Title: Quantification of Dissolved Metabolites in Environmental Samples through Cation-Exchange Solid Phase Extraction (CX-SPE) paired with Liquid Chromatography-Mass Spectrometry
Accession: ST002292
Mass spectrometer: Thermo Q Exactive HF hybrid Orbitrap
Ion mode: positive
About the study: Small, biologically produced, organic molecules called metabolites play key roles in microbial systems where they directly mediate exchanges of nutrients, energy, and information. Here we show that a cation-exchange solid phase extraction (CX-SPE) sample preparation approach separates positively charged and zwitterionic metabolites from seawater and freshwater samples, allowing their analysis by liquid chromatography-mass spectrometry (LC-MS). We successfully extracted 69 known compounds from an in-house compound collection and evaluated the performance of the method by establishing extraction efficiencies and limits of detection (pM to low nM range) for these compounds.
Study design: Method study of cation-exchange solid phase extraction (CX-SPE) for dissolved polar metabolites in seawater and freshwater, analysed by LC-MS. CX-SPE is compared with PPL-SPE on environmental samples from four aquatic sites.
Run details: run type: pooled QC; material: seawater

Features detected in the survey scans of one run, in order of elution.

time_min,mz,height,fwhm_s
2.58,244.118,1.4e4,9
2.58,180.113,1.4e4,9
2.58,354.336,1.4e4,8
2.60,524.216,2.4e4,28
2.60,213.160,1.9e4,23
2.60,329.171,1.8e4,11
2.60,164.118,1.6e4,11
2.61,89.072,7.8e4,26
2.61,172.097,1.7e4,18
2.63,156.077,6.4e4,80
2.64,245.079,2.5e4,17
2.64,210.185,1.9e4,20
2.64,314.018,1.8e4,10
2.64,345.181,1.5e4,10
2.66,164.136,1.5e4,19
2.69,95.050,2.0e4,11
2.69,406.204,1.8e4,7
2.71,253.191,2.4e4,25
2.71,89.060,1.9e4,14
2.71,73.085,1.5e4,5
2.72,146.060,9.4e4,19
2.72,403.234,2.0e4,13
2.72,421.233,1.9e4,9
2.72,406.056,1.8e4,13
2.72,148.112,1.8e4,12
2.74,506.039,2.5e4,29
2.74,493.327,1.8e4,24
2.74,385.197,1.7e4,4
2.75,398.125,3.2e4,80
2.75,208.170,2.8e4,244
2.75,371.229,2.5e4,47
2.75,136.971,2.4e4,154
2.75,708.511,2.4e4,42
2.75,61.062,2.3e4,43
2.75,227.183,2.2e4,21
2.75,108.081,2.0e4,21
2.75,167.118,1.7e4,7
2.77,198.149,2.5e4,16
2.77,484.058,2.4e4,34
2.77,316.176,2.0e4,23
2.77,135.102,1.8e4,8
2.77,358.162,1.8e4,6
2.77,148.097,1.7e4,9
2.79,147.055,9.6e4,32
2.79,194.129,2.2e4,39
2.79,410.374,2.2e4,15
2.79,141.102,1.9e4,23
2.79,82.053,1.9e4,14
2.79,421.048,1.8e4,10
2.80,82.946,2.0e4,16
2.82,394.234,2.9e4,182
2.83,382.201,2.2e4,22
2.85,152.949,3.6e4,10
2.85,339.264,3.5e4,105
2.85,209.102,3.1e4,23
2.85,339.921,2.9e4,20
2.85,366.211,2.7e4,17
2.85,232.062,2.7e4,26
2.85,398.265,1.8e4,13
2.85,289.176,1.7e4,6
2.85,394.189,1.6e4,8
2.86,189.020,8.5e4,13
2.86,608.121,6.7e4,11
2.86,466.991,6.6e4,9
2.86,384.978,6.6e4,11
2.86,680.995,5.6e4,12
2.86,442.869,5.4e4,8
2.86,326.844,4.3e4,7
2.86,445.030,2.8e4,5
2.86,279.950,2.8e4,6
2.86,258.170,1.8e4,9
2.86,230.118,1.7e4,12
2.86,130.061,1.7e4,18
2.86,421.234,1.6e4,12
2.88,254.938,8.6e4,8
2.88,416.021,7.9e4,13
2.88,267.968,7.5e4,7
2.88,103.956,7.3e4,9
2.88,324.846,7.2e4,7
2.88,341.872,5.8e4,6
2.88,517.949,5.3e4,8
2.88,519.947,4.2e4,11
2.88,339.874,3.9e4,6
2.88,386.976,3.0e4,10
2.88,237.946,2.8e4,6
2.88,121.966,2.7e4,8
2.88,315.043,2.5e4,7
2.88,241.133,2.4e4,17
2.88,192.889,2.3e4,5
2.88,182.118,1.9e4,18
2.88,352.260,1.9e4,14
2.88,506.206,1.7e4,7
2.90,397.032,9.2e4,11
2.90,398.994,7.3e4,13
2.90,181.033,7.1e4,13
2.90,269.966,5.7e4,7
2.90,322.848,5.5e4,6
2.90,586.138,4.2e4,10
2.90,191.018,4.1e4,11
2.90,444.867,3.7e4,8
2.90,105.954,3.5e4,12
2.90,544.959,3.4e4,7
2.90,546.958,3.0e4,8
2.90,298.176,2.6e4,85
2.90,359.966,2.5e4,19
2.90,254.160,2.3e4,13
2.90,163.087,1.8e4,8
2.91,464.993,7.1e4,13
2.91,151.012,6.7e4,10
2.91,176.034,6.5e4,7
2.91,443.032,6.4e4,10
2.91,357.967,6.1e4,13
2.91,620.943,4.4e4,15
2.91,414.990,4.4e4,16
2.91,277.952,4.2e4,8
2.91,418.018,4.2e4,11
2.91,226.971,3.9e4,8
2.91,400.992,3.6e4,12
2.91,771.074,2.8e4,5
2.91,145.979,2.4e4,4
2.91,354.939,2.3e4,7
2.91,666.001,2.2e4,5
2.91,119.061,2.2e4,15
2.91,403.025,2.1e4,6
2.91,318.300,2.1e4,34
2.91,260.083,2.0e4,5
2.91,559.987,2.0e4,6
2.93,180.989,5.9e4,8
2.93,207.926,3.0e4,7
2.93,82.053,2.2e4,9
2.94,143.118,2.4e4,19
2.94,127.050,2.4e4,69
2.94,180.113,1.6e4,14
2.96,168.096,4.2e4,26
2.96,227.650,1.6e4,9
2.97,234.185,2.4e4,11
2.97,96.058,2.0e4,7
2.99,275.104,1.5e4,9
3.00,153.066,2.0e4,10
3.00,370.186,1.9e4,9
3.00,289.176,1.8e4,8
3.02,366.211,2.0e4,9
3.02,158.081,2.0e4,9
3.02,406.056,1.7e4,7
3.04,345.181,2.1e4,19
3.04,121.076,1.7e4,8
3.04,314.018,1.6e4,6
3.05,352.260,2.5e4,8
3.05,220.170,2.0e4,16
3.05,89.060,1.7e4,7
3.05,294.206,1.6e4,9
3.05,149.060,1.6e4,9
3.05,164.136,1.4e4,8
3.07,358.162,2.2e4,24
3.08,391.190,2.1e4,7
3.08,101.108,2.1e4,20
3.08,82.049,1.8e4,9
3.10,132.056,2.6e4,91
3.10,226.211,2.0e4,16
3.10,421.049,1.9e4,6
3.10,216.124,1.7e4,6
3.10,167.118,1.5e4,10
3.12,246.134,2.3e4,18
3.12,255.207,2.2e4,48
3.12,94.053,2.2e4,5
3.12,388.196,2.0e4,8
3.12,261.121,1.8e4,10
3.13,227.212,9.7e4,414
3.13,281.150,2.4e4,31
3.13,406.204,2.4e4,26
3.13,445.667,2.0e4,12
3.13,67.030,2.0e4,36
3.13,299.160,1.8e4,14
3.13,319.055,1.8e4,12
3.15,175.039,5.7e4,15
3.15,131.075,3.4e4,13
3.15,131.082,2.0e4,9
3.15,215.103,1.8e4,12
3.15,288.144,1.8e4,22
3.15,240.123,1.7e4,7
3.16,112.062,9.6e4,8
3.16,144.081,3.7e4,25
3.16,97.051,3.4e4,12
3.16,216.066,2.5e4,27
3.16,161.096,2.3e4,39
3.16,108.056,2.2e4,22
3.16,178.986,2.1e4,16
3.16,156.066,2.0e4,19
3.16,185.129,1.9e4,11
3.16,397.398,1.9e4,22
3.16,163.087,1.8e4,14
3.18,96.056,8.7e4,12
3.18,84.081,2.8e4,168
3.18,106.066,2.8e4,18
3.18,82.066,2.8e4,9
3.18,73.085,2.5e4,10
3.18,117.103,2.2e4,19
3.18,177.113,2.1e4,31
3.18,86.097,1.9e4,21
3.20,613.245,2.2e4,30
3.20,244.264,2.1e4,27
3.20,152.107,1.6e4,11
3.21,474.144,3.5e4,14
3.21,148.097,2.6e4,21
3.21,138.128,2.6e4,26
3.21,340.123,2.3e4,26
3.21,234.185,2.0e4,6
3.21,108.081,1.9e4,14
3.21,663.454,1.9e4,11
3.21,82.946,1.9e4,20
3.21,141.113,1.6e4,10
3.21,695.146,1.5e4,11
3.23,158.097,2.7e4,144
3.23,134.097,2.4e4,19
3.23,179.064,2.0e4,11
3.23,155.082,1.9e4,28
3.23,213.160,1.8e4,15
3.23,493.327,1.5e4,5
3.24,227.184,2.6e4,18
3.24,85.040,1.8e4,16
3.24,345.181,1.8e4,5
3.24,439.211,1.8e4,10
3.24,95.050,1.6e4,8
3.26,158.081,2.1e4,9
3.26,228.215,1.6e4,10
3.26,354.337,1.6e4,13
3.27,318.300,2.9e4,21
3.27,218.211,2.3e4,55
3.27,403.234,2.2e4,26
3.27,383.134,1.9e4,21
3.27,232.061,1.6e4,4
3.27,316.321,1.5e4,5
3.29,324.077,3.9e4,55
3.29,210.185,1.9e4,24
3.29,316.176,1.9e4,7
3.30,226.053,2.6e4,317
3.30,143.118,2.5e4,104
3.30,410.183,2.2e4,26
3.30,138.969,2.1e4,64
3.30,167.154,2.1e4,11
3.30,164.107,2.0e4,82
3.32,240.179,4.6e4,28
3.32,195.113,2.5e4,126
3.32,294.134,2.1e4,77
3.32,252.138,1.8e4,14
3.32,119.086,1.4e4,9
3.34,540.535,2.8e4,140
3.35,147.092,1.8e4,6
3.35,89.060,1.7e4,12
3.35,70.041,1.7e4,5
3.37,167.082,2.3e4,32
3.37,436.343,2.3e4,135
3.37,416.215,2.0e4,41
3.37,398.265,1.8e4,16
3.37,137.082,1.7e4,9
3.37,277.155,1.7e4,9
3.38,467.147,2.7e4,115
3.38,406.057,2.2e4,35
3.38,67.030,2.0e4,32
3.38,344.228,1.9e4,9
3.38,164.136,1.5e4,9
3.40,299.160,2.3e4,28
3.40,461.139,2.2e4,43
3.40,109.102,2.1e4,19
3.40,122.024,2.0e4,11
3.40,96.058,1.8e4,32
3.41,121.076,2.3e4,50
3.41,61.062,2.3e4,27
3.41,82.946,2.2e4,42
3.41,550.710,2.2e4,9
3.41,421.233,2.1e4,16
3.41,105.034,1.6e4,16
3.41,335.159,1.6e4,8
3.41,124.112,1.6e4,10
3.41,240.232,1.5e4,9
3.43,279.159,2.2e4,79
3.43,302.138,2.0e4,43
3.43,439.212,1.7e4,7
3.43,251.985,1.6e4,8
3.45,150.113,8.1e4,15
3.45,148.112,2.3e4,46
3.45,158.081,2.1e4,7
3.45,212.164,2.1e4,9
3.45,230.118,2.0e4,22
3.45,82.066,1.7e4,9
3.46,151.075,4.4e4,20
3.46,126.078,3.5e4,43
3.46,247.166,2.4e4,43
3.46,140.034,2.1e4,11
3.46,198.112,1.9e4,43
3.48,91.042,2.2e4,62
3.48,227.642,2.0e4,19
3.49,155.087,2.7e4,159
3.49,151.033,2.2e4,39
3.49,216.096,1.9e4,7
3.49,314.179,1.7e4,8
3.49,493.327,1.6e4,14
3.49,504.124,1.4e4,10
3.51,257.151,8.1e4,39
3.51,172.153,3.1e4,331
3.51,474.145,3.0e4,7
3.51,141.102,2.2e4,37
3.51,217.107,1.9e4,19
3.51,403.234,1.8e4,16
3.53,255.112,3.6e4,11
3.53,475.297,3.3e4,222
3.53,449.338,3.2e4,178
3.53,108.081,2.1e4,9
3.53,140.071,2.1e4,31
3.53,95.050,1.8e4,15
3.53,61.068,1.6e4,10
3.54,226.122,3.7e4,52
3.54,663.453,2.6e4,10
3.54,209.129,2.4e4,49
3.54,100.087,2.3e4,34
3.56,370.234,1.8e4,14
3.57,165.139,1.7e4,14
3.57,115.051,1.5e4,7
3.59,130.006,1.7e4,5
3.60,80.948,5.5e4,120
3.60,182.118,2.0e4,26
3.60,398.265,2.0e4,15
3.60,194.129,2.0e4,14
3.60,181.034,1.9e4,14
3.60,149.060,1.9e4,32
3.60,85.040,1.9e4,15
3.62,381.110,2.1e4,8
3.62,256.264,1.9e4,7
3.62,82.053,1.8e4,49
3.63,479.119,5.5e4,15
3.63,131.082,3.2e4,24
3.63,168.066,3.0e4,19
3.63,355.102,2.6e4,26
3.63,314.179,2.2e4,36
3.63,164.118,1.9e4,7
3.63,164.093,1.9e4,8
3.65,97.084,2.2e4,12
3.65,335.978,2.1e4,28
3.65,392.192,1.5e4,10
3.67,170.100,8.1e4,16
3.67,369.102,2.1e4,18
3.67,113.060,1.9e4,13
3.67,108.056,1.8e4,38
3.67,328.202,1.4e4,6
3.67,191.129,1.4e4,6
3.68,251.055,3.1e4,137
3.68,150.055,2.5e4,18
3.68,316.321,1.6e4,9
3.68,316.175,1.6e4,19
3.70,144.928,3.2e4,45
3.70,216.095,2.2e4,6
3.70,227.639,1.6e4,11
3.71,174.113,3.1e4,74
3.71,180.109,1.9e4,6
3.71,717.127,1.9e4,12
3.71,258.243,1.8e4,7
3.73,176.001,9.5e4,5
3.73,154.080,7.8e4,11
3.73,371.229,2.4e4,25
3.73,410.183,1.9e4,16
3.75,172.091,8.5e4,12
3.75,493.327,2.2e4,26
3.75,422.203,1.8e4,22
3.75,105.034,1.7e4,15
3.76,145.097,3.4e4,38
3.76,173.100,3.2e4,9
3.76,346.118,2.3e4,4
3.76,213.160,2.0e4,5
3.76,289.248,1.7e4,21
3.76,111.081,1.7e4,7
3.76,217.107,1.5e4,11
3.78,485.064,2.6e4,4
3.78,173.071,2.4e4,28
3.78,126.055,2.3e4,13
3.78,158.081,2.2e4,17
3.78,91.042,2.1e4,62
3.78,256.264,2.0e4,25
3.78,150.091,1.7e4,9
3.78,297.192,1.6e4,9
3.79,410.374,2.4e4,56
3.79,135.044,1.4e4,8
3.81,663.454,2.3e4,40
3.81,381.109,2.0e4,8
3.81,209.102,1.8e4,19
3.81,111.044,1.7e4,20
3.81,230.118,1.6e4,9
3.81,214.180,1.5e4,5
3.82,613.245,2.5e4,90
3.82,164.093,2.0e4,19
3.84,61.062,2.1e4,6
3.84,708.511,2.1e4,22
3.84,180.113,1.8e4,29
3.87,104.037,9.5e4,605
3.87,137.071,2.3e4,83
3.87,212.164,1.9e4,8
3.89,132.102,9.6e4,7
3.89,102.055,4.1e4,15
3.89,99.068,2.8e4,12
3.89,144.081,2.6e4,9
3.89,172.097,2.4e4,43
